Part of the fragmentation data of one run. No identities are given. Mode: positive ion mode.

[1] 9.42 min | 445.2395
157.0628|5;187.1526|4;191.1363|4;257.2205|4;340.3269|4;341.1989|3;371.2155|5;379.8499|7;385.2937|6;399.1920|6;399.2278|13;417.3386|3;427.3800|5;442.1785|4;443.2172|4;443.2878|21;443.3349|13;445.2365|100

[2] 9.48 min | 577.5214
81.0710|11;84.0405|7;87.0409|14;97.1020|16;98.1033|10;113.1326|8;121.1048|8;133.0859|8;139.1109|9;158.9830|7;214.2267|7;225.0674|9;226.0783|7;229.1418|7;236.9668|9;243.0855|7;249.1335|8;263.2341|7;334.7725|8;408.2255|9;418.8001|9;554.5495|7;573.0006|10;574.3901|9;575.3032|7;575.3736|13;575.4167|45;577.5160|100

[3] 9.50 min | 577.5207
95.0828|10;153.0530|7;159.1158|13;191.1432|8;231.2014|7;280.2598|6;281.2649|7;282.2745|10;302.2215|7;311.3103|7;324.2904|7;349.0709|9;349.1414|7;401.3843|9;417.2267|8;423.1754|6;457.9471|11;498.1453|9;508.2710|6;521.2946|8;559.3627|7;561.4983|8;563.5534|10;574.3757|7;575.2723|8;575.3724|11;575.4161|28;577.5207|100

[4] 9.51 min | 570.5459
95.0832|10;98.9816|9;123.1160|16;134.0783|11;242.2460|8;266.2765|17;268.2270|11;280.2965|11;282.2758|14;284.2902|72;285.3008|12;298.3032|9;301.3190|11;315.2002|12;533.5200|11;534.5366|9;536.5201|13;550.5194|31;551.5223|23;552.5363|60;553.5399|12;554.5422|11;567.5656|10;567.8788|9;568.2910|11;568.4067|12;568.5336|56;570.5504|100

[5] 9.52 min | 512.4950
85.1010|25;89.0582|21;98.9844|19;110.1026|16;133.0863|25;141.1359|18;169.2002|17;189.1645|17;228.2207|14;239.1496|14;239.2602|31;271.2690|12;284.2921|25;327.1942|15;379.7859|21;435.3613|21;451.3090|13;469.3271|13;470.3059|15;494.4925|91;495.5011|45;503.3039|21;508.5719|11;508.8302|15;509.5880|16;510.4199|37;510.5864|18;512.5005|100

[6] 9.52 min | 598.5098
87.0453|20;111.0789|7;133.0907|7;165.1636|9;195.9958|8;266.2169|7;267.2699|8;282.0717|7;285.2819|7;312.2954|6;313.2212|10;313.2765|100;315.2736|9;339.2882|83;340.2950|19;341.3043|17;354.3200|7;356.2852|25;518.2919|7;577.5237|38;578.5206|27;579.5297|8;591.8856|7;595.2422|6;595.5342|18;595.6070|7;596.4412|7;596.5208|16

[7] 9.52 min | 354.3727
123.0830|8;133.0292|8;139.1452|7;209.0775|8;337.3995|6;338.3307|8;352.1476|7;352.3560|6;354.3761|100

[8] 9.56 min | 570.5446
81.0692|3;172.9920|2;227.2332|2;240.2697|2;254.2815|3;266.2833|10;267.2311|2;268.2599|3;284.2936|21;285.2964|8;286.2962|2;299.3199|2;302.3015|3;310.3117|3;328.2767|3;339.2879|3;527.3568|2;534.5286|15;535.5261|3;550.5192|7;551.5623|3;552.5350|37;553.5439|19;554.5582|4;567.3601|3;568.5242|9;568.5817|4;570.5447|100

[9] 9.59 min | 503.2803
98.9827|9;129.0658|11;145.0476|9;202.0253|7;216.0917|7;219.1752|8;221.1953|8;225.1257|6;250.2473|8;275.8095|9;333.1624|7;337.1600|8;399.2007|8;411.2685|9;473.3193|7;483.3494|6;486.3442|6;488.4891|5;500.3827|8;501.2854|8;501.3434|17;501.4059|6;503.2791|100

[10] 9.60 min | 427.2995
88.0452|10;97.0996|6;116.9604|8;193.0481|6;207.0934|6;231.2175|8;379.3157|7;425.3403|12;425.4323|6;427.3034|100

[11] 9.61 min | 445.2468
111.0798|6;117.0924|6;140.0753|7;211.0728|5;225.0413|7;264.0956|5;341.1887|12;343.2065|7;343.2974|7;358.3732|6;399.1440|7;399.2477|7;400.2413|6;443.2975|17;443.3361|25;445.2401|100

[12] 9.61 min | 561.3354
96.0898|5;103.0372|5;124.0878|21;129.0579|6;177.1099|8;183.0576|5;223.1351|6;282.2775|8;295.2285|4;305.1591|5;308.2635|12;310.3093|20;322.2363|5;325.3235|5;459.2799|7;469.3167|4;487.3084|7;515.2731|5;515.3134|11;516.3219|16;538.8531|8;547.2934|5;559.3021|4;559.3806|100;559.4666|6;559.5131|6;559.5655|6;561.3305|90

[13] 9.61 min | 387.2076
87.0417|30;231.0584|16;287.7611|16;304.9924|12;339.2395|16;339.3511|12;341.1862|17;348.2001|23;355.9024|32;373.2106|16;385.2559|100

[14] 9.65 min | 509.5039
75.0996|7;87.0458|6;97.1032|7;139.0767|6;155.0668|9;157.1248|9;175.1504|8;183.2034|6;211.2075|5;226.2171|9;253.2669|8;254.2447|48;254.2859|5;255.2498|9;256.2260|5;256.2563|7;264.2735|5;271.2702|20;272.2559|6;281.3010|14;282.2774|62;283.1674|5;283.2879|17;299.3260|6;300.2898|18;465.3909|8;492.4836|18;509.5068|100

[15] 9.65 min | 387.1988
196.0392|5;223.0624|5;283.1515|4;294.3177|4;324.3333|6;338.2313|4;341.1884|31;357.3199|5;385.2003|8;385.2559|19;385.3052|9;387.2024|100

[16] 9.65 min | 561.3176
87.0413|6;124.0839|13;125.0936|7;185.0713|9;233.1828|5;264.1707|5;266.0311|5;282.2910|21;291.2092|8;308.2540|5;310.3038|13;333.0063|6;457.2808|11;458.2610|7;459.2782|6;479.3236|6;503.2672|5;513.0326|9;515.3155|16;516.3187|5;517.2052|8;524.4901|7;558.3770|15;559.2694|18;559.3141|5;559.3834|100;559.5176|31;561.3155|82

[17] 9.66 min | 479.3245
98.9835|100;99.9868|4;124.9388|9;127.0161|3;159.1200|3;168.0540|4;182.0675|5;197.1335|4;227.2057|5;230.1019|5;267.1686|20;268.1711|9;301.1387|3;308.3001|5;311.1299|3;348.1470|4;349.8101|4;355.2519|3;420.2441|3;423.4320|4;435.3031|4;435.3542|18;436.3618|9;460.8095|3;476.2818|4;477.3238|4;477.4153|9;479.3230|94

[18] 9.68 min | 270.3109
124.0798|5;134.0188|4;140.1551|4;214.1752|3;231.1232|4;270.3141|100

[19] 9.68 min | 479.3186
98.9827|100;104.1040|3;116.9941|3;124.9364|5;133.0854|4;151.1507|5;158.1539|3;158.9616|4;161.1362|4;267.1741|9;311.1328|4;312.1477|3;359.2220|2;360.9455|2;365.1617|2;421.1760|2;435.3683|7;436.3503|4;448.2494|2;476.3712|2;477.2756|2;477.4509|3;479.3230|63

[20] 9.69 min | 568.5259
76.0378|15;99.0407|7;111.1197|8;120.0957|8;133.0645|8;252.2430|10;254.2894|11;266.2836|10;282.2776|100;283.2813|34;284.2909|8;285.2802|7;285.9800|9;296.2932|12;299.3087|16;300.2897|28;308.2613|9;310.3134|27;326.2692|73;327.2720|14;327.3332|8;344.2790|31;532.5069|13;550.5180|37;551.5220|9;565.2947|11;565.5729|13;566.5544|14

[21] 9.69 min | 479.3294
87.0450|5;97.0983|8;98.9832|100;116.9916|5;124.9358|21;141.1610|7;151.0526|5;225.1778|7;254.1817|7;256.8164|4;267.1740|9;268.1710|6;283.1695|4;310.2832|7;311.1345|17;311.2955|4;346.1137|5;359.2081|4;408.9977|5;421.2300|6;435.3615|32;436.3699|20;476.2870|7;477.3065|7;477.4410|5;477.4791|5

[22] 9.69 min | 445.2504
89.0623|12;125.1289|9;168.0745|10;178.2105|9;205.1953|12;248.2108|10;261.1168|12;273.2494|10;399.2305|20;400.2352|8;442.4688|8;443.2570|15;443.3313|100;443.4309|12

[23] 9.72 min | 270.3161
99.1183|7;109.0997|6;132.9779|7;133.9766|6;140.1010|6;156.0088|7;189.1119|7;202.9924|8;270.3165|100

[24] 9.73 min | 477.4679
97.1014|6;98.9823|100;116.9932|4;124.9385|3;169.1245|4;199.1647|4;203.1661|4;225.2458|4;227.1957|4;237.2515|4;241.2137|4;251.0428|4;267.1707|13;279.2793|3;305.9489|3;308.2023|3;311.1346|3;325.3125|3;362.3179|4;435.3604|7;436.3633|7;459.2820|5;475.2669|3;475.3130|4;477.4701|4

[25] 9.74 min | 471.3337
81.0590|7;121.0643|4;129.0928|5;158.9600|4;162.0854|6;174.1363|7;196.1774|6;213.1640|5;293.2850|6;310.3059|5;321.3127|4;365.1509|3;382.1931|4;416.4418|4;454.0448|4;469.2382|4;469.3276|4;469.3821|11;469.4363|4;471.3282|100

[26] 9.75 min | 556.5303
95.9701|9;96.0850|9;124.0846|16;125.0748|7;125.1295|17;175.0351|8;223.0645|11;254.2813|27;255.2871|9;266.2453|9;266.2911|17;267.2888|15;268.2872|7;272.2586|14;284.2958|36;327.2029|8;381.2719|7;490.4796|7;518.9707|10;520.4998|9;538.5228|95;539.5192|41;545.0021|7;553.3112|14;553.3631|18;554.4318|13;554.4906|9;556.5370|100

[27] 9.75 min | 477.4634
98.9822|100;109.1035|8;111.1119|6;116.9947|20;124.9358|8;125.0946|6;193.1987|8;197.2002|8;243.0484|10;251.0601|11;252.2490|6;267.1747|9;269.2538|8;275.1257|6;301.1389|10;311.1329|13;312.1293|6;353.1616|5;419.2346|8;434.4804|5;435.3578|21;436.3626|24;475.4023|10

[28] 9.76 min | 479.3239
97.0944|8;98.9842|79;116.9932|11;124.9335|5;126.0951|9;142.9418|5;149.1316|17;157.1231|8;161.1330|7;163.0486|5;230.1261|5;267.1597|18;270.3088|5;309.1234|5;311.0956|9;311.1343|15;312.1402|10;377.3751|4;419.2383|6;435.3603|10;436.3603|8;437.4220|7;463.1393|6;477.1443|6;477.2867|9;477.4256|5;479.3180|100

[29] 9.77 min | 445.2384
84.0423|6;183.0622|7;187.0356|5;217.0961|5;225.0376|6;233.1513|6;237.1489|5;296.3127|7;341.1934|4;385.2587|5;398.3443|4;399.2260|19;401.2407|4;430.0865|4;442.4150|4;443.2341|6;443.2893|4;443.3363|31;445.2419|100

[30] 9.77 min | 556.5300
83.0865|5;84.0445|6;87.0421|7;101.0703|4;124.0891|14;133.0845|4;149.1328|8;177.1168|7;219.2041|5;254.2814|7;265.8750|5;266.2524|7;266.2830|14;284.2944|28;312.2900|6;314.3029|6;347.3393|5;496.3148|5;515.3228|6;520.5178|8;538.5209|100;539.5245|25;553.3536|5;553.4718|5;553.7675|5;554.4201|26;554.5406|5;556.5327|79

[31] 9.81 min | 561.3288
87.0538|3;89.0581|3;90.9731|3;98.9820|5;101.0717|3;124.0872|12;125.0800|4;130.1023|5;266.1347|5;268.9664|5;269.2448|4;281.2791|4;282.2845|7;300.1744|5;310.3105|7;310.3610|6;310.6852|4;318.2803|3;327.3352|4;328.8533|4;515.3265|3;541.8432|6;545.4943|3;547.0305|5;559.3810|78;559.5144|28;559.7655|3;561.3256|100

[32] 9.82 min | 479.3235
98.9829|45;116.9923|8;121.0949|5;124.9347|29;169.1206|9;226.9592|5;268.2077|5;308.2002|5;308.2926|6;310.1044|6;311.1309|8;311.3121|6;312.1207|7;359.2284|7;435.3596|10;436.3556|6;476.1520|7;479.3234|100

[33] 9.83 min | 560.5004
98.9823|5;124.0817|8;140.0639|6;165.1583|4;262.2500|6;282.2826|8;299.1366|6;346.3136|5;375.8506|9;377.1953|4;399.2388|4;458.2807|5;469.3127|4;501.3187|5;515.3109|11;518.2820|5;544.4807|5;557.5669|5;558.7991|7;560.5042|100

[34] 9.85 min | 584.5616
123.1101|3;155.1456|4;268.2596|8;268.3001|6;280.3000|21;281.3061|6;282.2792|4;296.2951|11;298.3113|39;299.3120|4;310.3083|5;316.3215|6;340.3121|4;445.5093|4;530.5334|5;547.3899|4;548.4391|4;548.5396|18;549.5362|4;549.5663|4;566.5508|95;567.5522|38;568.5620|6;581.2732|4;582.3683|6;582.5609|5;582.8560|5;584.5628|100

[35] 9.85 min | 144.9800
121.9654|100;122.1630|4;131.9613|11;144.9827|35

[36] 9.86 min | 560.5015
85.1013|3;124.0876|7;183.0461|2;247.2437|3;268.2615|2;282.2758|3;309.3312|3;310.3022|3;322.2607|3;328.2089|2;355.2111|2;358.0663|3;415.2411|3;417.3290|2;419.7247|2;458.1724|2;470.3071|2;482.3004|2;505.3723|3;515.3142|4;531.6547|2;533.3117|2;546.5096|3;557.3987|3;557.4502|2;558.3610|3;558.4141|3;560.5030|100

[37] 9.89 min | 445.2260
156.1934|12;232.0305|15;311.1764|12;318.0261|12;354.2332|11;357.1770|10;399.2375|43;399.3317|13;442.4194|10;443.3044|43;443.3352|100

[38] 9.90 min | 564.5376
99.0818|7;107.0888|5;132.0959|5;179.1811|6;216.9187|7;250.2501|6;262.2485|14;263.2599|8;264.2612|8;282.2388|5;282.2789|21;299.2748|5;310.3162|7;469.3143|9;495.2964|7;515.3251|22;516.3293|10;524.9186|6;546.4700|6;546.5265|35;547.4418|6;547.5205|18;548.5147|6;548.8146|6;561.3260|100;561.5048|41;562.3318|57;562.5078|8

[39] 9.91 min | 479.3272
87.0427|4;98.9641|5;98.9823|22;116.9897|10;135.0863|5;156.1801|4;240.2695|4;355.2402|5;419.2754|5;435.3653|6;436.3694|8;477.3032|4;477.4050|4;479.3227|100

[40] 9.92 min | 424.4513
99.0758|7;200.2062|13;208.9057|6;254.9783|6;256.2520|6;365.1005|7;377.3299|5;407.3004|5;422.2995|5;422.3648|6;424.4523|100

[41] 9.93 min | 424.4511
89.0574|2;165.0225|4;173.1099|2;180.0524|3;184.8887|3;195.1225|2;200.2020|10;201.2032|2;215.2227|2;223.1204|2;228.2158|3;235.0291|3;240.9602|2;247.1690|2;252.1229|2;252.2023|2;257.2666|6;258.8774|2;315.1218|2;320.1292|2;345.3392|2;377.3630|2;380.8011|2;382.9914|3;388.9277|3;407.2906|2;408.3553|2;424.4519|100

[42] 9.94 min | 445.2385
190.9931|7;335.9548|5;341.1976|9;384.3355|4;399.1528|6;399.2368|15;400.2456|5;403.2252|7;417.3563|5;441.8937|7;443.2371|7;443.2901|20;443.3345|20;445.2380|100

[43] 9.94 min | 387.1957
91.0544|6;107.9653|7;147.1149|8;168.0779|4;279.2307|6;283.1471|6;339.3423|5;341.1965|8;347.2470|6;385.1679|14;385.2554|20;385.2864|19;387.1963|100

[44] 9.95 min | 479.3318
98.9832|59;115.0563|4;170.1915|9;187.1098|6;238.1872|4;238.9949|5;267.1461|3;287.1798|7;310.3122|4;311.1458|13;331.8008|6;359.2277|4;361.2024|5;400.1948|5;413.0007|5;421.1752|5;421.2381|5;442.8482|4;476.4503|5;479.3249|100

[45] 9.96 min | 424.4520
98.9877|7;133.0823|3;144.9812|4;145.0823|3;162.0857|4;172.1703|12;195.1268|3;200.1985|3;201.2028|3;208.1877|3;223.1231|4;229.2231|2;239.1495|4;286.1677|3;293.1873|4;306.0458|2;377.3178|5;379.3009|4;422.3264|3;424.4514|100

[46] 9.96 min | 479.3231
98.9814|29;103.0396|3;124.9354|6;167.0740|5;194.9985|4;267.1589|2;268.1550|3;268.1743|3;282.2724|4;299.1730|4;311.1316|7;407.2908|3;419.2358|5;421.1797|2;421.4964|4;435.3547|4;436.3644|5;463.4458|3;474.4452|3;477.1952|3;477.4211|5;479.3249|100

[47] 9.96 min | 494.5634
87.0419|5;101.0590|5;118.0942|5;167.1057|7;240.1299|7;243.2833|5;272.1519|5;325.1213|4;363.1405|9;433.1938|5;434.2899|5;435.3615|5;436.3327|7;437.2309|6;453.3340|7;454.3430|7;454.9532|5;457.3599|9;467.3799|5;472.3009|4;491.5352|5;492.5386|5;494.5703|100

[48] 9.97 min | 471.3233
273.2609|44;275.2036|67;281.1700|100;282.9736|46;283.1309|41;319.2181|54;357.3523|62;373.1823|74;425.2852|54;427.3782|69;464.9479|49;468.3630|41;468.5436|85;469.3241|49;469.3577|59

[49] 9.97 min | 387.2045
124.0899|5;183.0600|3;295.3165|2;300.1474|3;330.3285|2;341.1957|4;367.1856|3;371.2226|5;383.8250|3;385.2571|29;385.3569|3;385.3855|2;387.1994|100

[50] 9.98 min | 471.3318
107.0827|4;299.2649|6;385.1185|5;386.9918|6;410.1983|8;443.2253|7;466.5514|7;468.2772|14;468.5637|4;471.3315|100

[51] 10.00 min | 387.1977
117.0920|6;183.0588|6;186.9634|9;217.0832|5;219.0704|5;225.0376|6;252.9625|5;294.3209|5;302.9283|6;341.1971|20;384.7044|5;385.2130|12;385.2554|53;387.1983|100

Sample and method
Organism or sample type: Homo sapiens
Mass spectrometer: maXis
Study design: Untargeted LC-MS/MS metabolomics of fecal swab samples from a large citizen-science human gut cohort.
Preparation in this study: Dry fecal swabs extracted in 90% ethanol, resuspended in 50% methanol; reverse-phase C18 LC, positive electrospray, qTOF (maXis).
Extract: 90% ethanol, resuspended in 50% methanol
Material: feces
Data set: AmericanGut3K dataset
Tags: Fecal
Repository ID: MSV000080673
